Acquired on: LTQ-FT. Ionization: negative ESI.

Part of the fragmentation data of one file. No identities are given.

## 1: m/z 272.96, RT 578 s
moz: [158.96, 228.99, 114.93]
rel_int: [100, 25, 6]

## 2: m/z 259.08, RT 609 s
moz: [213.06, 231.07, 196.04]
rel_int: [100, 27, 6]

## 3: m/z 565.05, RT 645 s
moz: [323.06]
rel_int: [100]

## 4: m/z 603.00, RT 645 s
moz: [323.07, 560.10, 483.03, 441.12, 585.20, 470.13, 377.10, 329.03, 241.07, 359.10, 440.15, 542.16, 419.15]
rel_int: [100, 69, 39, 37, 19, 17, 11, 9, 8, 6, 6, 4, 4]

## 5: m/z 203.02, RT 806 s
moz: [96.87, 140.89, 114.84, 68.87, 86.90, 72.90, 184.93, 158.89, 129.01, 78.95, 122.98, 112.93]
rel_int: [100, 68, 40, 35, 14, 11, 11, 10, 10, 5, 5, 4]

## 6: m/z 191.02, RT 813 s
moz: [110.86, 172.96]
rel_int: [100, 22]

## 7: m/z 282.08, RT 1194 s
moz: [149.98]
rel_int: [100]

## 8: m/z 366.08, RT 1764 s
moz: [159.94, 204.07, 329.05, 166.93]
rel_int: [100, 38, 8, 4]

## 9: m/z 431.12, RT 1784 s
moz: [136.90, 299.22, 178.98, 137.99, 293.20]
rel_int: [100, 18, 9, 8, 5]

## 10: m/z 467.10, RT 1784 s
moz: [431.25]
rel_int: [100]

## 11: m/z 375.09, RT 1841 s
moz: [329.10, 167.05]
rel_int: [100, 13]

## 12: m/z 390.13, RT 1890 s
moz: [306.20, 272.15, 288.05, 254.08]
rel_int: [100, 8, 7, 5]

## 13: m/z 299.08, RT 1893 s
moz: [136.96, 239.04, 178.98, 209.02, 240.13, 179.99, 137.93, 150.98, 112.92]
rel_int: [100, 90, 80, 20, 15, 10, 8, 7, 5]

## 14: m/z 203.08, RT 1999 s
moz: [159.03, 115.92, 141.97, 186.09]
rel_int: [100, 33, 14, 12]

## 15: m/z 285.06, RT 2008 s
moz: [153.04, 151.94, 108.99, 107.95, 165.07]
rel_int: [100, 26, 8, 5, 4]

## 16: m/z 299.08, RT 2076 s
moz: [136.93]
rel_int: [100]

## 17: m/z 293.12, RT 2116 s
moz: [131.01, 173.08, 112.91, 100.87, 118.83]
rel_int: [100, 6, 6, 5, 4]

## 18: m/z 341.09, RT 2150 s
moz: [178.98, 135.00]
rel_int: [100, 11]

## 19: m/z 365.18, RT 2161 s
moz: [347.24, 329.27]
rel_int: [100, 4]

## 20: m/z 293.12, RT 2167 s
moz: [130.94, 112.98, 172.97, 118.94, 100.93, 88.96]
rel_int: [100, 6, 6, 5, 4, 4]

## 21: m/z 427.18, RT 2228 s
moz: [381.22]
rel_int: [100]

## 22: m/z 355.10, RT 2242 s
moz: [193.02]
rel_int: [100]

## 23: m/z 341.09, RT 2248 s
moz: [179.03, 134.94]
rel_int: [100, 10]

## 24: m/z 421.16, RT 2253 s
moz: [277.15]
rel_int: [100]

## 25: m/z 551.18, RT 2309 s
moz: [389.12, 341.25, 193.10, 195.11]
rel_int: [100, 44, 32, 6]

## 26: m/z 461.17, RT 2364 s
moz: [415.24]
rel_int: [100]

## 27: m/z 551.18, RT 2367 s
moz: [389.12, 341.24, 193.03, 431.27]
rel_int: [100, 18, 9, 9]

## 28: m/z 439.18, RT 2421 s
moz: [393.21, 394.24]
rel_int: [100, 9]

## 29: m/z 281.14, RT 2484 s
moz: [237.16, 171.10, 219.17, 207.11, 123.09, 201.15, 189.12]
rel_int: [100, 17, 11, 10, 10, 8, 6]

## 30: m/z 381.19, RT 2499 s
moz: [337.24]
rel_int: [100]

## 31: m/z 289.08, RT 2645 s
moz: [132.00, 174.01, 245.10, 173.02, 271.04, 114.94, 155.99, 130.01, 87.89, 113.85]
rel_int: [100, 80, 43, 29, 22, 10, 9, 9, 4, 4]

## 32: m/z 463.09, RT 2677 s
moz: [301.16, 300.13, 209.10, 445.26, 331.29]
rel_int: [100, 31, 12, 8, 6]

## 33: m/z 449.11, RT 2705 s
moz: [281.09, 282.20, 166.98, 137.00]
rel_int: [100, 10, 6, 5]

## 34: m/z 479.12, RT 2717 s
moz: [297.09, 311.15, 298.21, 312.21, 166.99, 153.02]
rel_int: [100, 55, 15, 11, 8, 5]

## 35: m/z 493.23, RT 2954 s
moz: [447.33]
rel_int: [100]

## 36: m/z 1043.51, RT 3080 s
moz: [1043.31, 999.64, 939.70, 957.58]
rel_int: [100, 12, 2, 1]

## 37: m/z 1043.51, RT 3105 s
moz: [1043.28, 999.59, 939.63, 957.77]
rel_int: [100, 11, 2, 1]

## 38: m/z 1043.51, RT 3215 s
moz: [1043.28, 999.63, 957.57]
rel_int: [100, 9, 1]

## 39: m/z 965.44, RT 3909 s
moz: [965.39, 964.44]
rel_int: [100, 17]

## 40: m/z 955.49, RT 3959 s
moz: [955.51, 866.51, 824.60]
rel_int: [100, 1, 1]

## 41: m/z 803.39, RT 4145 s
moz: [803.36, 785.72, 619.54, 633.58, 231.14]
rel_int: [100, 11, 9, 8, 3]

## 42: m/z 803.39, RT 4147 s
moz: [803.37, 742.79, 393.83, 394.80, 676.64]
rel_int: [100, 8, 6, 3, 3]

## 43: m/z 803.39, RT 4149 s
moz: [803.36, 759.67]
rel_int: [100, 8]

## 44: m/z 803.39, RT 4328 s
moz: [803.38, 759.22, 784.88, 696.66, 555.46, 715.14, 513.36]
rel_int: [100, 14, 2, 2, 2, 1, 1]

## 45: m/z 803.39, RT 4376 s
moz: [803.36, 555.54, 759.16, 758.38, 509.32, 677.55, 714.89, 712.71, 485.55, 742.53, 477.19, 630.61, 515.58]
rel_int: [100, 9, 5, 5, 5, 3, 2, 2, 1, 1, 1, 1, 1]

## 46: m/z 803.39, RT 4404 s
moz: [803.39, 758.73, 605.65, 784.44, 555.74, 495.40, 759.57, 717.44, 565.81]
rel_int: [100, 12, 11, 9, 8, 7, 4, 3, 3]

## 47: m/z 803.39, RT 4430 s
moz: [803.34, 555.39, 759.19, 435.20, 715.38, 507.59, 339.54, 689.43]
rel_int: [100, 8, 7, 2, 1, 1, 1, 1]

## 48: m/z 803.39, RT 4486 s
moz: [803.38, 759.58, 717.73]
rel_int: [100, 17, 4]

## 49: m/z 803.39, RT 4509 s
moz: [803.38, 759.25, 686.20, 303.31]
rel_int: [100, 8, 6, 4]

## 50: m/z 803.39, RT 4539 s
moz: [803.37, 467.23, 700.29]
rel_int: [100, 6, 4]

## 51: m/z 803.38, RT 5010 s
moz: [803.36, 785.54, 749.36, 758.75, 283.31, 715.34, 787.77, 291.67]
rel_int: [100, 42, 28, 26, 24, 20, 15, 8]

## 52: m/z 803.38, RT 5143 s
moz: [803.38, 719.67, 555.48, 513.51, 743.47, 509.63, 348.43, 583.26]
rel_int: [100, 76, 63, 49, 49, 47, 14, 6]

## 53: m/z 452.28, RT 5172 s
moz: [255.23, 256.24]
rel_int: [100, 16]

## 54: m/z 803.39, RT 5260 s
moz: [803.36, 723.48, 513.02, 467.68, 555.32, 785.84]
rel_int: [100, 20, 17, 14, 13, 12]

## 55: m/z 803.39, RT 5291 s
moz: [803.40, 744.13, 234.97, 627.41, 309.26, 775.40, 785.64]
rel_int: [100, 11, 9, 8, 7, 4, 4]

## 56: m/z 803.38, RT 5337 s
moz: [803.34, 307.62, 742.72, 462.31, 784.84]
rel_int: [100, 17, 13, 11, 7]

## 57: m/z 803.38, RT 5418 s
moz: [803.38, 766.47, 540.80, 452.73, 704.49, 344.05, 742.22, 742.93, 641.51]
rel_int: [100, 18, 14, 9, 9, 6, 5, 4, 4]

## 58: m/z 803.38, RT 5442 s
moz: [803.38, 555.43, 575.50, 311.51]
rel_int: [100, 17, 8, 4]

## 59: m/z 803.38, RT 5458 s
moz: [717.46, 803.38, 555.46, 780.70, 759.05, 785.57, 328.08, 621.58, 715.30, 687.55, 525.12, 499.54, 355.26]
rel_int: [100, 93, 80, 31, 24, 16, 14, 12, 10, 8, 6, 5, 5]

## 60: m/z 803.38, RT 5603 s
moz: [584.84, 803.37, 495.78, 583.15]
rel_int: [100, 51, 33, 16]

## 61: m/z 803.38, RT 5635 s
moz: [803.39, 291.13, 784.44, 416.82, 458.18, 642.85, 309.13, 555.52]
rel_int: [100, 7, 4, 2, 2, 2, 1, 1]
